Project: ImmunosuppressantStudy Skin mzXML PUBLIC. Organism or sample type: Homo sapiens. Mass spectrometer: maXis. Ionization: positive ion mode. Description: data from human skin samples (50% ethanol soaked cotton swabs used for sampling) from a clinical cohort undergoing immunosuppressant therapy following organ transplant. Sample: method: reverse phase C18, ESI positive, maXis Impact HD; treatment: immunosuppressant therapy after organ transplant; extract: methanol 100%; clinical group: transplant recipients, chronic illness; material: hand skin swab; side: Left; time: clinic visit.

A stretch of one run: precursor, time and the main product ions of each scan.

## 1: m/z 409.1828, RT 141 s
109.0970 7, 132.0838 8, 136.0623 14, 137.0644 9, 164.0555 8, 176.1148 10, 184.0433 8, 184.0676 8, 191.0300 8, 209.0773 8, 223.0933 10, 223.1663 9, 225.1098 6, 241.0699 8, 241.1402 7, 251.1305 8, 261.0663 6, 268.0844 15, 271.0827 10, 278.1607 23, 279.1604 16, 280.9116 13, 331.1757 8, 335.1559 8, 344.9904 8, 373.1012 9, 391.1886 8, 409.1816 100

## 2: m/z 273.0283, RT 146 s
78.0309 4, 80.0688 4, 81.0555 4, 90.0353 4, 92.0501 46, 93.0502 7, 93.0726 4, 96.0433 4, 101.0602 5, 108.0439 100, 109.0469 36, 109.0659 5, 110.0577 13, 111.0407 4, 116.0280 4, 117.0287 4, 118.0218 4, 121.0613 4, 137.0620 7, 138.0642 5, 151.1115 4, 156.0124 30, 157.0158 5, 158.0077 7, 177.1473 4, 193.1185 6, 197.0714 6, 230.1370 4

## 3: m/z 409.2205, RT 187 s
101.0621 9, 109.0623 8, 111.0805 10, 117.0717 8, 125.0641 8, 127.1102 15, 133.1158 9, 137.0551 8, 142.0731 8, 149.0937 13, 166.0769 9, 178.0734 9, 179.0740 8, 194.1724 8, 211.0317 10, 220.1040 9, 221.1481 8, 222.0642 8, 265.1419 11, 323.1298 8, 351.1733 8, 389.2397 8, 391.2105 20, 392.2129 14, 393.1790 14, 393.2274 16, 407.2006 15, 409.2185 100

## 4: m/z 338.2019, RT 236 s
85.0294 26, 91.0623 27, 103.0498 26, 109.0629 25, 127.1102 27, 135.0806 27, 147.0822 30, 155.1081 26, 157.0886 32, 157.1360 24, 159.0824 22, 164.9772 24, 167.0654 26, 172.0790 35, 202.1046 26, 208.0308 26, 221.1540 27, 223.0921 26, 262.1836 23, 277.0923 27, 291.1657 59, 319.1906 18, 320.2432 26, 338.2030 100

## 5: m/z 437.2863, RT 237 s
83.0450 5, 93.0686 4, 106.0388 4, 107.0843 4, 121.0703 4, 139.0772 4, 147.0808 5, 147.1160 7, 160.0804 6, 168.1001 5, 185.1391 4, 191.1027 4, 195.1086 4, 209.1150 8, 222.1620 5, 229.1469 4, 278.0585 5, 297.1739 5, 369.0732 5, 377.2283 6, 378.2217 5, 417.2410 11, 418.1964 5, 419.2764 16, 421.2667 4, 435.2350 25, 435.2713 41, 437.2859 100

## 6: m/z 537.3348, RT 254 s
137.0972 8, 162.1053 12, 165.0914 10, 175.1092 13, 177.0956 8, 185.1312 8, 189.0755 8, 199.1209 11, 209.1532 15, 251.1208 11, 261.1170 8, 263.1256 8, 267.1280 9, 279.1605 8, 291.1537 11, 295.1464 11, 319.1610 8, 331.1834 9, 333.1952 13, 369.1425 8, 417.2770 9, 419.2314 11, 451.2735 8, 461.2652 9, 477.2777 9, 479.2976 8, 535.3197 69, 537.3377 100

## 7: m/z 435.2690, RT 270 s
97.0974 3, 108.0931 3, 127.0203 3, 148.1201 3, 151.0109 3, 151.0369 3, 162.1027 2, 171.0564 3, 171.0996 3, 177.0905 3, 191.1059 6, 193.1212 3, 194.0780 3, 207.1040 4, 211.1022 2, 227.1268 5, 232.1289 3, 269.0406 2, 277.1361 3, 375.2107 3, 381.3978 2, 389.2336 3, 397.2202 3, 417.2595 4, 419.2393 4, 433.2129 6, 433.2559 12, 435.2702 100

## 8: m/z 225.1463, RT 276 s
97.9612 3, 110.9777 3, 115.9475 3, 121.0295 21, 139.0369 3, 149.0230 100, 150.0266 23, 151.0796 3, 167.0361 5, 168.0382 5, 177.0597 3

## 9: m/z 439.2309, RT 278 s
83.0868 7, 101.0601 8, 105.0690 11, 107.0893 8, 109.0999 9, 135.1223 10, 151.1016 8, 153.0885 8, 187.1471 8, 190.1586 7, 191.1061 10, 205.1224 8, 209.0518 8, 218.0730 9, 226.9997 7, 245.1019 11, 251.1322 7, 264.1958 8, 267.1294 8, 285.1028 7, 299.1317 8, 319.1786 7, 349.0901 8, 377.2768 8, 423.1798 10, 436.2817 14, 437.2520 24, 439.2313 100

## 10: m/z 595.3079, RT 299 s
85.0643 7, 111.0805 12, 125.0981 8, 141.0900 11, 149.0668 6, 167.0689 7, 183.0993 16, 184.1244 6, 189.1114 9, 200.1505 6, 209.0781 29, 211.0887 14, 219.1403 9, 227.1075 7, 227.1285 12, 249.1090 7, 265.1060 7, 339.1772 9, 353.1961 8, 393.2296 6, 407.2030 26, 408.2077 8, 409.2167 23, 435.1981 18, 436.1969 8, 519.4197 7, 593.3407 14, 595.3077 100

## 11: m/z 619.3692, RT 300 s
97.1013 14, 111.0805 12, 123.0402 14, 125.0951 17, 133.0997 13, 147.1160 15, 153.0891 21, 189.1113 29, 191.1051 12, 227.1296 31, 245.1377 22, 307.1511 12, 309.9595 13, 331.9561 13, 351.9620 15, 387.2363 16, 393.9780 13, 403.2080 13, 413.9771 23, 415.2248 14, 415.9721 14, 457.9884 12, 475.9897 22, 477.9890 38, 540.0057 100, 558.0175 33, 617.3699 14, 619.3758 17

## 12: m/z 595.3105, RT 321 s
108.0974 9, 109.0997 12, 125.0962 29, 129.0529 9, 133.1044 9, 137.0621 9, 143.1034 10, 178.1053 10, 181.0800 10, 189.1137 21, 190.1189 10, 211.0967 14, 227.1294 14, 245.1403 11, 265.0154 12, 266.1426 12, 293.2914 10, 311.1065 10, 351.2048 10, 387.2447 12, 407.2018 30, 417.3094 13, 421.2225 11, 423.3109 9, 437.2153 22, 438.2163 13, 593.3334 21, 595.3099 100

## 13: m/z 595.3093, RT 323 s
83.0892 8, 99.0460 8, 129.0416 8, 134.0457 8, 157.1086 8, 161.0959 8, 173.0938 12, 195.1015 17, 211.0945 15, 227.1283 11, 228.1306 8, 235.0955 12, 240.1248 8, 303.1541 9, 343.1916 8, 377.2324 9, 394.1894 10, 394.3006 8, 407.2010 40, 408.2053 22, 421.2284 8, 423.2003 14, 437.2157 11, 467.2421 8, 545.3750 9, 592.3514 8, 593.3304 15, 595.3064 100

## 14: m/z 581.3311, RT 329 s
99.1275 5, 107.0900 6, 119.0863 6, 121.0305 6, 122.0646 6, 125.0930 13, 127.1112 6, 135.1205 6, 145.0988 7, 159.1168 6, 163.1131 6, 199.1179 6, 211.1112 5, 211.1180 7, 219.1377 8, 233.1190 6, 367.2150 7, 371.2396 7, 385.1583 6, 393.2203 11, 395.2580 7, 409.2205 11, 421.2195 15, 422.2267 7, 430.2964 6, 571.8056 6, 579.3229 16, 581.3271 100

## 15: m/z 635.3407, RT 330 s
93.0693 11, 121.0994 14, 125.0962 18, 165.0927 17, 165.1311 14, 178.1344 11, 225.1144 13, 227.1240 27, 235.1332 11, 241.1448 16, 249.1072 36, 250.1113 14, 335.1892 13, 393.2205 14, 401.2151 11, 407.2518 14, 409.2214 23, 411.2389 12, 415.2280 12, 417.2123 11, 429.2540 18, 447.2300 19, 451.2339 18, 475.2308 21, 619.3957 11, 633.3561 16, 633.4467 15, 635.3390 100

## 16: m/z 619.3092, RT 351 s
125.0952 5, 189.1110 4, 227.1269 8, 269.9434 4, 349.9629 4, 351.9597 4, 352.9514 4, 393.9703 6, 397.2188 6, 413.9698 6, 415.2322 4, 415.9711 8, 455.9876 5, 475.9965 8, 477.9893 16, 478.9914 5, 499.3600 11, 500.3654 10, 539.3502 4, 540.0059 29, 541.0101 5, 558.0168 8, 559.0063 4, 567.3216 4, 599.4369 5, 616.3661 5, 617.4139 8, 619.3079 100

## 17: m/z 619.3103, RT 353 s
93.0685 4, 123.1162 5, 177.1071 4, 189.1111 6, 195.0973 5, 227.1276 13, 287.9474 4, 291.1581 4, 292.9227 4, 307.1927 4, 329.9596 4, 330.9689 4, 331.9479 6, 393.9709 12, 413.9771 5, 415.2263 5, 415.9750 5, 416.9550 4, 455.9937 5, 475.9937 9, 477.9860 9, 499.3558 8, 500.3682 5, 540.0041 24, 558.0140 9, 617.3240 4, 617.3688 6, 619.3096 100

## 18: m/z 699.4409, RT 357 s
99.0422 4, 133.0861 5, 148.9925 5, 163.1079 4, 173.0991 7, 177.1205 4, 191.1059 4, 227.1265 4, 245.1341 4, 251.1317 6, 282.1478 4, 335.2057 4, 348.2232 4, 381.1642 7, 415.2399 5, 438.2682 4, 442.2587 4, 551.3170 4, 583.4377 11, 605.4245 53, 606.4214 16, 621.4091 4, 647.3835 5, 679.4271 5, 697.2830 4, 697.3712 6, 697.4276 17, 699.4405 100

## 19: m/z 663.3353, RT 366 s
151.0799 4, 153.0916 3, 159.1148 3, 161.0933 3, 171.1150 4, 184.0758 4, 189.1075 6, 191.1006 3, 223.1328 3, 227.1276 4, 251.1319 3, 262.0989 3, 353.1803 3, 361.1944 3, 413.2533 4, 414.2578 3, 449.2296 3, 543.3834 9, 544.3873 3, 563.4089 4, 564.4097 3, 572.3434 3, 583.3801 3, 635.2864 3, 647.4001 3, 661.3625 3, 661.4010 3, 663.3342 100

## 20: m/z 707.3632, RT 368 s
109.1017 4, 149.0960 6, 153.0915 4, 165.0928 3, 167.1089 3, 187.1143 6, 188.1645 3, 189.1138 4, 205.1201 3, 220.1393 3, 226.1213 3, 227.1301 4, 237.1469 4, 238.2030 3, 277.1441 3, 293.2145 3, 294.2128 3, 295.1119 3, 365.2574 3, 383.1839 4, 385.1719 4, 587.4134 5, 605.4166 7, 606.4272 4, 607.4376 8, 608.4346 4, 705.4230 7, 707.3618 100

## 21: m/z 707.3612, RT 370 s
97.0676 3, 99.0422 3, 125.0970 8, 133.0997 4, 157.0686 3, 179.1032 3, 193.1235 3, 217.1563 3, 227.1288 5, 307.2383 3, 383.1846 3, 385.1779 4, 391.1734 3, 399.2343 4, 401.2181 3, 409.2256 3, 421.2558 8, 455.3072 4, 540.3682 3, 561.2991 3, 587.4127 4, 593.3316 4, 605.4194 4, 606.4255 9, 607.4284 7, 705.3849 4, 705.4261 7, 707.3597 100

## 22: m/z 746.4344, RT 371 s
121.1006 4, 149.0911 5, 151.0745 4, 151.1118 5, 153.0883 5, 163.1106 5, 171.0990 5, 173.1191 6, 189.1093 7, 207.0993 5, 219.1269 6, 227.1274 18, 228.1313 5, 245.1349 4, 325.2672 4, 369.2285 4, 379.1687 4, 397.2152 5, 399.2316 7, 502.2847 4, 506.8206 4, 649.4484 100, 650.4549 31, 651.4482 9, 727.4327 4, 731.4011 5, 743.4375 6, 743.4739 4

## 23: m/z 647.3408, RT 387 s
89.0601 6, 95.0864 4, 133.0879 7, 134.0873 4, 135.1178 5, 137.1228 4, 173.1256 3, 179.1453 6, 223.1359 5, 227.1290 5, 283.2574 4, 305.1479 4, 307.2004 4, 319.1788 4, 319.2298 4, 331.1714 3, 333.1624 5, 337.2012 4, 349.1906 5, 349.2340 5, 374.1795 4, 435.3216 3, 457.2944 6, 471.2914 4, 528.4006 4, 609.4106 4, 645.4050 7, 647.3416 100

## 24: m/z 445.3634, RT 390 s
89.0591 7, 99.0443 5, 119.0841 5, 124.0840 5, 129.0801 5, 131.0834 5, 133.0806 6, 137.1358 5, 147.1156 5, 149.1302 5, 151.1041 5, 157.0987 6, 163.1336 4, 168.1105 4, 177.1101 5, 184.0678 5, 187.1335 4, 209.0403 5, 220.1424 4, 223.1636 4, 249.0092 4, 303.1924 8, 367.2242 4, 369.2994 15, 393.9252 5, 421.1994 4, 442.3170 5, 443.3330 100

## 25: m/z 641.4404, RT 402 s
89.0586 25, 109.1007 16, 133.0853 25, 137.1310 28, 155.1429 18, 177.1135 17, 187.1077 11, 189.1622 13, 227.1356 16, 229.1570 26, 237.1642 16, 239.1784 14, 241.1582 23, 253.1928 25, 254.1517 12, 257.1499 13, 283.2052 15, 283.2623 100, 284.2649 19, 293.2159 12, 407.3289 12, 417.3326 14, 433.2425 12, 435.3245 29, 453.3421 22, 454.3372 14, 623.4266 19, 624.4384 14

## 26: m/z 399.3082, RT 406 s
95.0837 1, 116.0697 1, 117.0695 1, 121.0997 1, 127.1101 1, 133.0836 1, 135.1198 2, 142.9381 2, 179.1005 1, 220.2155 1, 230.1034 1, 231.1317 1, 233.0338 1, 251.1730 1, 296.2367 1, 296.2956 9, 297.3007 2, 298.2985 1, 309.1856 1, 309.2775 23, 310.2813 8, 311.2886 3, 327.0770 5, 335.4075 1, 363.1821 1, 384.2499 1, 397.1990 1, 399.3068 100

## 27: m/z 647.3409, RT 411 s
92.0399 4, 95.0503 3, 107.0873 4, 123.0789 4, 135.1195 4, 142.9385 3, 145.0997 7, 149.1010 6, 169.0596 4, 177.0174 3, 185.1366 4, 191.1431 4, 205.1258 4, 227.1243 6, 248.2437 4, 261.1574 4, 283.2643 4, 310.1709 4, 341.7182 4, 368.2210 3, 395.2268 5, 425.2973 4, 437.2774 4, 523.3538 5, 527.3915 9, 528.3936 4, 645.3996 6, 647.3396 100

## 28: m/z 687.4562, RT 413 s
107.0832 15, 133.0859 14, 157.0838 20, 163.0777 13, 163.1083 14, 171.1027 16, 177.0917 20, 189.1108 23, 227.1269 59, 228.1285 18, 245.1416 19, 281.1902 17, 283.2621 39, 291.1929 14, 311.2973 24, 347.2473 19, 357.2287 14, 385.2285 14, 397.2213 15, 398.2271 18, 415.2358 18, 423.3203 15, 481.3479 27, 567.3911 14, 589.4283 100, 590.4308 46, 604.4413 18, 651.4410 16

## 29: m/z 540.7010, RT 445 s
89.0592 62, 102.0670 17, 117.0905 13, 133.0860 100, 144.0771 12, 177.1120 70, 188.1043 13, 199.0933 10, 221.1367 20, 283.1741 23, 289.1609 25, 331.1700 14, 333.1876 37, 375.1977 14, 377.2144 43, 419.2230 23, 421.2401 18, 427.3020 10, 441.3168 13, 471.3245 13, 485.3424 12, 507.2762 15, 525.2861 19

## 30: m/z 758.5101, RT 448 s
87.0429 9, 89.0595 70, 117.0908 12, 124.0808 8, 131.0703 11, 133.0855 100, 146.0936 8, 155.0989 7, 166.0897 12, 175.0950 11, 177.1114 79, 178.1126 7, 188.1024 9, 221.1378 26, 232.1309 8, 239.1488 8, 265.1651 10, 283.1741 18, 289.1600 13, 311.2944 11, 313.3079 15, 333.1862 16, 377.2138 26, 421.2408 17, 427.3109 8, 435.2194 7, 465.2585 8, 485.3460 12

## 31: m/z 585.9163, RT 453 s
87.0435 3, 89.0596 12, 124.0795 3, 133.0857 15, 177.1125 7, 584.3818 100

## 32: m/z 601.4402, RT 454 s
87.0447 4, 89.0596 39, 102.0674 12, 117.0908 9, 124.0810 5, 131.0709 5, 133.0860 100, 134.0885 6, 144.0769 8, 146.0929 5, 175.0964 6, 177.1117 58, 178.1153 5, 188.1028 5, 221.1378 17, 239.1493 5, 265.1642 5, 283.1751 11, 289.1620 7, 313.3091 4, 333.1885 14, 375.1962 7, 377.2139 20, 419.2240 6, 421.2408 9, 441.3165 4, 485.3431 4, 569.3135 5

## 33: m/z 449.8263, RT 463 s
89.0464 34, 89.0612 28, 97.1057 28, 102.0777 29, 109.0970 32, 120.0915 28, 133.0880 100, 134.0887 48, 165.1313 31, 169.1087 29, 175.1122 28, 177.1109 90, 177.1366 28, 177.1605 29, 189.1603 30, 217.1054 28, 237.1961 30, 241.0980 32, 272.1825 33, 318.1407 28, 333.1882 68, 377.2141 75, 421.2369 34, 437.2365 34, 447.2975 53

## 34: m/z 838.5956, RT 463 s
133.0857 2, 834.6385 2, 838.5953 100

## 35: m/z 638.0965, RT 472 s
89.0590 41, 102.0666 9, 113.0588 7, 117.0893 13, 124.0790 10, 133.0852 100, 144.0772 21, 177.1118 60, 178.1153 8, 188.1028 7, 221.1366 14, 265.1632 8, 283.1738 21, 283.2654 9, 309.2771 7, 333.1878 22, 334.1921 7, 349.1842 9, 375.1975 7, 377.2133 29, 421.2403 27, 441.3202 10, 463.2484 8, 465.2638 7, 569.3154 11, 612.3855 7, 635.4202 15

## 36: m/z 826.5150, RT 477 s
89.0585 12, 131.0701 6, 133.0864 26, 157.0830 5, 175.0977 5, 177.1110 13, 219.1236 4, 221.1390 8, 283.1761 8, 284.1388 4, 311.2920 5, 423.3072 74, 424.3116 24, 425.3129 9, 493.3545 4, 643.4760 4, 796.5148 46, 797.0163 35, 797.4490 3, 797.5164 21, 798.0178 12, 798.5253 4, 799.0352 4, 822.5876 3, 823.5513 4, 824.0358 4, 824.5488 6, 826.5172 100

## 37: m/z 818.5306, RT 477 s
89.0598 1, 133.0861 3, 144.0771 2, 166.0903 1, 177.1124 2, 188.1034 1, 210.1165 1, 221.1382 1, 333.1894 1, 377.2138 1, 421.2414 1, 816.0487 1, 816.5537 2, 818.5309 100

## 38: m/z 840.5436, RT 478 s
89.0586 2, 97.1016 1, 111.1154 1, 117.0905 2, 133.0853 7, 144.0771 2, 166.0907 4, 177.1118 4, 188.1029 3, 210.1161 2, 221.1396 2, 232.1313 1, 283.1732 1, 289.1636 1, 327.2016 1, 333.1905 2, 377.2131 3, 419.2229 2, 421.2386 3, 513.3805 1, 523.2750 1, 796.5134 3, 797.0165 3, 797.5155 1, 833.4704 1, 838.0613 3, 838.5673 3, 840.5425 100

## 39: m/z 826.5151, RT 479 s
89.0613 5, 133.0864 10, 177.1152 6, 184.0734 3, 227.0837 3, 283.2613 4, 293.2055 3, 311.2938 9, 421.2406 5, 423.3076 100, 423.3793 3, 424.3121 35, 425.3141 5, 427.2369 4, 456.3322 6, 752.4931 3, 773.4921 8, 773.9888 5, 774.5107 3, 796.5152 22, 797.0186 23, 797.5175 15, 798.0126 5, 798.5204 5, 826.5153 15

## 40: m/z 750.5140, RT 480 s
89.0600 37, 102.0674 8, 117.0910 9, 124.0806 9, 131.0695 6, 133.0858 100, 134.0896 6, 144.0768 21, 155.0987 9, 166.0895 18, 175.0963 8, 177.1122 65, 178.1157 7, 188.1031 16, 199.1255 7, 210.1169 9, 221.1381 26, 232.1288 8, 254.1420 6, 265.1632 8, 283.1753 10, 309.1904 6, 333.1883 13, 341.3408 8, 377.2144 17, 421.2415 14, 745.4182 8, 750.5109 9

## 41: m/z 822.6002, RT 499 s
821.5406 3, 821.5978 100, 822.6007 42

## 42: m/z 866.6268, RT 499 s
133.0842 2, 134.0870 1, 173.1046 1, 177.1196 1, 283.2622 1, 320.2579 1, 847.5920 1, 862.5884 1, 862.6826 1, 863.5450 1, 864.5978 2, 866.6253 100

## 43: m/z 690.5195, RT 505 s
121.1026 11, 147.1176 13, 161.1315 13, 189.1121 16, 227.1261 26, 227.1811 12, 229.1320 11, 233.1770 11, 245.1438 12, 259.1497 13, 263.1216 16, 283.2624 12, 312.2914 11, 361.2345 16, 377.2271 13, 391.2094 14, 407.2422 13, 412.3691 16, 415.2297 17, 416.2332 11, 433.2272 13, 484.3624 11, 505.3421 14, 619.4225 18, 687.4492 30, 688.4551 23, 688.5113 12, 690.5198 100

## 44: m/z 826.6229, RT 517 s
95.0853 7, 113.0581 6, 133.1024 5, 169.0900 5, 179.1227 5, 189.1139 7, 197.1263 6, 199.1685 12, 211.1034 6, 213.1161 6, 227.1287 6, 227.2007 100, 228.2047 18, 229.2133 6, 247.1646 6, 255.2306 8, 256.2371 7, 273.1650 6, 283.2638 10, 291.1910 5, 311.2945 6, 442.3169 5, 447.3111 6, 483.3607 5, 487.3224 5, 501.2903 5, 823.5805 10, 824.6031 6

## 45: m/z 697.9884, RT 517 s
89.0603 40, 97.1030 14, 117.0901 24, 133.0860 100, 151.1112 13, 166.0907 11, 175.0983 17, 177.1120 66, 189.1093 13, 199.0954 14, 221.1387 24, 227.1248 26, 262.2555 17, 265.1659 15, 283.1727 25, 289.1615 14, 327.2011 18, 333.1897 15, 377.2170 31, 385.2360 11, 421.2448 20, 463.2557 11, 527.3939 11, 557.3998 11, 639.3550 11, 657.3795 11, 694.4911 15, 695.4952 19

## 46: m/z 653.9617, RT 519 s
89.0583 41, 117.0888 12, 133.0853 100, 134.0894 12, 144.0770 19, 177.1116 77, 188.1059 10, 195.1238 16, 199.0951 20, 221.1386 37, 265.1642 11, 283.1751 18, 289.1660 17, 333.1877 17, 377.2126 24, 391.2010 11, 399.2128 19, 399.2834 13, 401.2305 26, 412.3534 11, 421.2451 16, 443.2987 17, 485.3403 16, 515.3780 13, 613.3442 16, 651.4775 21, 651.4932 14, 652.0042 14

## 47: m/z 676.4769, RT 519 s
87.9781 9, 89.0589 12, 117.0911 11, 125.0862 15, 133.0860 29, 177.1137 38, 197.1251 11, 207.1313 9, 221.1364 19, 223.1338 12, 233.1162 11, 239.0891 10, 255.1276 10, 283.1686 18, 284.2595 11, 317.1683 16, 361.2363 9, 377.2175 9, 379.2430 13, 400.2348 11, 417.2249 48, 418.2275 15, 419.2321 19, 561.4118 10, 658.4791 12, 673.4666 100, 674.4671 90, 676.4822 26

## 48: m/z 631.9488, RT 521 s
89.0605 44, 133.0860 100, 134.0907 16, 177.1127 50, 195.0976 14, 197.0741 17, 211.0934 26, 221.1362 25, 277.1827 14, 283.1722 16, 292.1568 17, 311.2905 18, 331.1750 17, 331.2198 16, 377.2129 21, 378.2202 19, 393.3536 26, 395.3717 20, 411.3648 20, 413.3692 15, 421.2447 15, 427.2987 21, 429.2687 15, 465.2623 16, 483.3604 16, 585.4435 15, 613.3342 14, 629.4834 22

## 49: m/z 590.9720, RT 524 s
85.0999 61, 149.0993 32, 153.0903 45, 177.1107 61, 249.1482 35, 255.1588 46, 263.1353 36, 263.1612 49, 290.2675 34, 293.1765 35, 305.1759 37, 310.3026 47, 311.3339 39, 331.2079 57, 371.2376 47, 373.2553 33, 389.2562 53, 430.2928 42, 505.3400 39, 553.4481 62, 563.3776 100, 564.3876 34, 587.5450 33, 589.4092 44, 589.4423 61

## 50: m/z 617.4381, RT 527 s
111.1140 1, 133.0824 2, 137.0961 2, 139.0744 2, 147.1199 2, 166.0947 1, 173.1306 2, 227.2007 2, 251.1289 2, 277.1707 2, 295.1788 1, 331.1520 4, 332.1553 2, 333.1664 13, 334.1676 3, 335.1835 3, 359.1798 1, 361.2004 2, 363.2125 6, 393.3495 2, 409.3518 2, 411.3585 3, 479.3633 2, 487.3214 1, 579.4465 1, 614.4000 1, 615.4171 11, 617.4376 100

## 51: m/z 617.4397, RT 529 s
147.0930 2, 149.0986 3, 191.1403 2, 223.0969 3, 227.1277 4, 228.1955 2, 245.1345 3, 277.1752 4, 305.1708 2, 307.1876 2, 317.1598 3, 331.1488 4, 332.1541 2, 333.1697 33, 334.1735 6, 335.1833 6, 345.2112 3, 347.2100 3, 363.2130 7, 364.2166 2, 409.3363 4, 429.2729 2, 459.3422 3, 479.3681 5, 615.3469 2, 615.4269 6, 615.4504 5, 617.4389 100
